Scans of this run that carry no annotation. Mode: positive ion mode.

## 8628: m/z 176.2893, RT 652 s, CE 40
strong (>30%): 98.9840 158.9604

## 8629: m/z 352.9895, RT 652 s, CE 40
strong (>30%): 158.9605 176.9711
medium (5-30%): 98.9841

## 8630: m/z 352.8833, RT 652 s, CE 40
strong (>30%): 158.9605 176.9711
medium (5-30%): 98.9840

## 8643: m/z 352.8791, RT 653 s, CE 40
strong (>30%): 158.9606 176.9711
medium (5-30%): 98.9840

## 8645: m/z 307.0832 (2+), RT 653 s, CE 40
strong (>30%): 84.0443 130.0497
medium (5-30%): 76.0215 76.0393 131.0446 140.0160 162.0219 177.0327 179.0484 185.0379 231.0434 235.0194 243.0431 257.0766 275.5663 298.5697 307.0833 355.0734

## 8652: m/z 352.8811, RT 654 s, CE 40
strong (>30%): 158.9606 176.9711
medium (5-30%): 98.9840

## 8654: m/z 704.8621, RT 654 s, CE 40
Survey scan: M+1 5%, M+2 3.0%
strong (>30%): 176.9711 177.9746 352.9351
medium (5-30%): 84.0808 98.9841 158.9611 159.9636 227.8979 353.9381
weak (<5%): 304.3010

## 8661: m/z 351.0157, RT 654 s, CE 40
strong (>30%): 95.3873 102.5545 225.9876 233.1581

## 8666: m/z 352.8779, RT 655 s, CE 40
strong (>30%): 176.9711
medium (5-30%): 98.9840 158.9606

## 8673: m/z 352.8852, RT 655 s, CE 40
strong (>30%): 98.9841 158.9606 176.9711

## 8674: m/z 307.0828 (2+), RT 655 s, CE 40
strong (>30%): 84.0443 130.0497
medium (5-30%): 76.0214 76.0391 116.0164 131.0441 142.0320 144.0112 162.0218 177.0326 179.0483 185.0379 231.0429 233.0599 235.0201 243.0430 257.0758 355.0742

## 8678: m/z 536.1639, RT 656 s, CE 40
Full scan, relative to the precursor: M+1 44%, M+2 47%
strong (>30%): 299.0611
medium (5-30%): 73.0467 91.0574 149.0447 167.0552 201.9709 225.0420 239.0957 266.9995 281.0515 283.0300 344.9763 359.0277 359.9224 415.0362 503.1076
weak (<5%): 123.1605 176.7861

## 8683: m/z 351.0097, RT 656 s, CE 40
strong (>30%): 57.1337 64.9155 85.3856 161.4792 233.7590 275.2998

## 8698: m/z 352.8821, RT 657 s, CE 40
strong (>30%): 158.9605 176.9710
medium (5-30%): 98.9840

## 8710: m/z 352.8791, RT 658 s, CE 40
strong (>30%): 158.9604 176.9710
medium (5-30%): 98.9840

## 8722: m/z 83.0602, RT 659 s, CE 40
strong (>30%): 83.0602
medium (5-30%): 55.0544 62.8446

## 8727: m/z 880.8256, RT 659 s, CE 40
strong (>30%): 176.9710 352.9346
medium (5-30%): 98.9840 158.9605

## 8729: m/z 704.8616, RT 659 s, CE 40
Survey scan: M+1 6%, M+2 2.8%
strong (>30%): 176.9710 352.9344
medium (5-30%): 98.9839 158.9606

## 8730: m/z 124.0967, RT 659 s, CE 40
strong (>30%): 83.0602
medium (5-30%): 61.9489 68.8972 107.0605

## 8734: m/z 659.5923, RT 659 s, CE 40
strong (>30%): 56.0494 70.0650 84.0440 84.0806 86.0964 111.0530 129.1017 304.2870
medium (5-30%): 102.0548 314.9590 352.8892

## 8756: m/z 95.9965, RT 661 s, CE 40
strong (>30%): 81.0573

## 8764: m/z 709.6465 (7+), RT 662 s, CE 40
strong (>30%): 655.5400 655.7439 655.9475 656.1443 658.1400 661.5518 661.7440 707.3550 707.5075 807.9114 810.4109 810.5756 810.7480 810.9123 826.4328 830.9068 831.9107 4612.6035

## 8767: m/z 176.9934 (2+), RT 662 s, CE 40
strong (>30%): 158.9606
medium (5-30%): 98.9841

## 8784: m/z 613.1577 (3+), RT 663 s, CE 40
strong (>30%): 177.0326 226.9830 231.0429 235.0197 355.0721 484.1166 613.1579
medium (5-30%): 131.0453 183.7749 185.0378 227.0201 304.2783 409.0854 538.1271

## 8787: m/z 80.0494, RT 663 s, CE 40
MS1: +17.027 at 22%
strong (>30%): 80.0493
weak (<5%): 53.0387

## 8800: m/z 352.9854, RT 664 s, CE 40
strong (>30%): 158.9606 176.9711
medium (5-30%): 98.9840

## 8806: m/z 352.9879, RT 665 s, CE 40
strong (>30%): 158.9605 176.9710
medium (5-30%): 98.9840

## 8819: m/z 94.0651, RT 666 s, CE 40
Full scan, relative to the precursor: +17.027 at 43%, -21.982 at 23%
strong (>30%): 94.0651
weak (<5%): 51.4461 62.0905 62.9449

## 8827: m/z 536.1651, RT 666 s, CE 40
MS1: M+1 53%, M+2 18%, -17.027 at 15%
strong (>30%): 73.0467 167.0558 299.0614
medium (5-30%): 91.0573 149.0450 201.9710 225.0424 239.0954 266.9984 281.0508 283.0305 344.9763 359.0287 359.9246 415.0365 503.1031
weak (<5%): 98.0362 519.1390

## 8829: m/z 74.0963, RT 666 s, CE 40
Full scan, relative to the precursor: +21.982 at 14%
strong (>30%): 74.0963
weak (<5%): 56.0496

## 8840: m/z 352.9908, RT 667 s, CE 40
strong (>30%): 158.9606 176.9711
medium (5-30%): 98.9841

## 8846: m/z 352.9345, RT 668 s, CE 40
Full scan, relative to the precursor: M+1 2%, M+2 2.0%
strong (>30%): 158.9605 176.9711
medium (5-30%): 98.9840

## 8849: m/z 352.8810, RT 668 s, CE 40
strong (>30%): 158.9605 176.9710
medium (5-30%): 98.9840

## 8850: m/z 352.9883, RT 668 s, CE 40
strong (>30%): 158.9605 176.9711
medium (5-30%): 98.9840

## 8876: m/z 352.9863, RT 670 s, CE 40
strong (>30%): 158.9606 176.9711
medium (5-30%): 98.9841

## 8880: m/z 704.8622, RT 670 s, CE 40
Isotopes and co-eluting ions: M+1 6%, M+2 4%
strong (>30%): 158.9606 176.9711 352.9345
medium (5-30%): 98.9840
weak (<5%): 304.2884

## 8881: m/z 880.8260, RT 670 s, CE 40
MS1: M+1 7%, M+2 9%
strong (>30%): 176.9711 352.9347
medium (5-30%): 98.9840 158.9606

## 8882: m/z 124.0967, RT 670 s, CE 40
strong (>30%): 83.0603
medium (5-30%): 60.0759 107.0603

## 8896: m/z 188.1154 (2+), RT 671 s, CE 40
strong (>30%): 84.0443 100.5915 102.0549 117.1020 130.0502 133.5967 165.1125 183.1493 188.1152
medium (5-30%): 78.0624 100.0754 114.5888 127.0862 156.1080 169.0969 179.1109 228.1707 246.1804

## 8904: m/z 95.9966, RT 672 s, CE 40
strong (>30%): 60.8953 81.0574 85.8698

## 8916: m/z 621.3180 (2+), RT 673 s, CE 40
strong (>30%): 102.0551 106.0497 129.1018 227.3732
medium (5-30%): 122.9874 131.1742 141.8011 220.3271 226.1166 226.2501 240.1334 262.1082 304.2831 538.8481 593.1191 635.9283 656.3531 658.3506

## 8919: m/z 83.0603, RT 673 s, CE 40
strong (>30%): 55.0543 83.0603
weak (<5%): 61.6651

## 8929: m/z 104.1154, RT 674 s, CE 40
strong (>30%): 60.0809
medium (5-30%): 58.0653

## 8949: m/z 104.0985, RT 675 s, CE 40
strong (>30%): 60.0809
medium (5-30%): 58.0652

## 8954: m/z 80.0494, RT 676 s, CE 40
strong (>30%): 80.0494
weak (<5%): 53.0388

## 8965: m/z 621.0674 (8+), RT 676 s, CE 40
strong (>30%): 655.7507 778.3781 1177.3358 2241.3604 2952.8281

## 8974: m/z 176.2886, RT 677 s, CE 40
strong (>30%): 98.9840 158.9604

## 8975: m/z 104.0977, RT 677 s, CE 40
strong (>30%): 60.0809
medium (5-30%): 58.0652

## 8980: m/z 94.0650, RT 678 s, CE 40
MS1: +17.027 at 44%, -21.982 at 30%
strong (>30%): 94.0650
weak (<5%): 55.9414 59.1018 65.0837

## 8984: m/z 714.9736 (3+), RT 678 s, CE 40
strong (>30%): 260.1064 304.2817 454.8697 480.5957 652.8526 654.3570 682.8776 726.4981 726.6211 777.7343 789.9775 817.1901
medium (5-30%): 254.1270 357.9904 571.7642 606.6044

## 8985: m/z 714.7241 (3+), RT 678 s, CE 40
strong (>30%): 187.1447 231.0504 260.1060 654.2606 682.8911 724.5080 726.3925 726.7330 726.9545 761.5821 805.0594 817.4415 849.9723 913.8984
medium (5-30%): 682.3870 720.2825 914.1155 1023.6824

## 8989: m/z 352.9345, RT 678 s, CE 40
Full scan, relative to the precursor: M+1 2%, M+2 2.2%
strong (>30%): 158.9606 176.9711
medium (5-30%): 98.9840

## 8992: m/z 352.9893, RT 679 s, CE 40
strong (>30%): 158.9606 176.9711
medium (5-30%): 98.9841

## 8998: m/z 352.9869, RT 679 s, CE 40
strong (>30%): 158.9605 176.9711
medium (5-30%): 98.9840

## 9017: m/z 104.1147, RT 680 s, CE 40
strong (>30%): 60.0809
medium (5-30%): 58.0652

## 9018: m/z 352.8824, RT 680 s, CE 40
strong (>30%): 158.9606 176.9712
medium (5-30%): 98.9841

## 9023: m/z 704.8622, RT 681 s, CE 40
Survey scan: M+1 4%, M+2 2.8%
strong (>30%): 176.9711 352.9345
medium (5-30%): 98.9840 158.9604

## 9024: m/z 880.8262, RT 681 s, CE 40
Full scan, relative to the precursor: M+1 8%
strong (>30%): 176.9711 352.9348
medium (5-30%): 98.9841 158.9605

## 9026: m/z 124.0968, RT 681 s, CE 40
strong (>30%): 83.0603
medium (5-30%): 60.0767 77.0908 107.0601

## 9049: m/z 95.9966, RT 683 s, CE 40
strong (>30%): 63.9235 66.0408 79.0541 81.0574

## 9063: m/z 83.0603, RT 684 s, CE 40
strong (>30%): 55.0543 83.0602

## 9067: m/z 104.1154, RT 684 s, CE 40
strong (>30%): 60.0809
medium (5-30%): 58.0654

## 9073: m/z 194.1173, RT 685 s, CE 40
strong (>30%): 158.9606 176.9712
medium (5-30%): 98.9841

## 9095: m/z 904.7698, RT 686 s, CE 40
strong (>30%): 158.9605 176.9712 376.8926 552.8481
medium (5-30%): 98.9841 358.8822 394.8919
weak (<5%): 218.9273 412.9045

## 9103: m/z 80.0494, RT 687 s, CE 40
strong (>30%): 80.0494
weak (<5%): 53.0388 53.9930

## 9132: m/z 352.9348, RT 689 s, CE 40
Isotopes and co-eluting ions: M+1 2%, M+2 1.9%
strong (>30%): 158.9606 176.9712
medium (5-30%): 98.9840

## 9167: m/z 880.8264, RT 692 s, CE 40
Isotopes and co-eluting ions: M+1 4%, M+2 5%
strong (>30%): 176.9712 352.9348
medium (5-30%): 98.9841 158.9606

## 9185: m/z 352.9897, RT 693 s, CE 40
strong (>30%): 158.9607 176.9712
medium (5-30%): 98.9841

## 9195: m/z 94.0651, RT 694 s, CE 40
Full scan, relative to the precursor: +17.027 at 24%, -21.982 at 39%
strong (>30%): 94.0650
weak (<5%): 55.8029 56.3731

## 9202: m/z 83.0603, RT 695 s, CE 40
strong (>30%): 55.0544 83.0603
medium (5-30%): 62.6525

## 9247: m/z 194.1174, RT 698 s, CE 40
strong (>30%): 158.9606 176.9711
medium (5-30%): 98.9841

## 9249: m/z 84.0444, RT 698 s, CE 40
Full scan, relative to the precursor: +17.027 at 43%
strong (>30%): 84.0443
medium (5-30%): 56.0496

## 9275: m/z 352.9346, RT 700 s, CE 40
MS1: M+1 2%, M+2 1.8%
strong (>30%): 158.9605 176.9711
medium (5-30%): 98.9840

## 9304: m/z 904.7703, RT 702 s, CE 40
strong (>30%): 176.9711 376.8918 552.8473
medium (5-30%): 98.9839 158.9607 358.8814 394.8909

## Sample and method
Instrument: Thermo Q Exactive HF-X Orbitrap
Method: data-dependent MS/MS, positive mode
Run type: pooled QC
This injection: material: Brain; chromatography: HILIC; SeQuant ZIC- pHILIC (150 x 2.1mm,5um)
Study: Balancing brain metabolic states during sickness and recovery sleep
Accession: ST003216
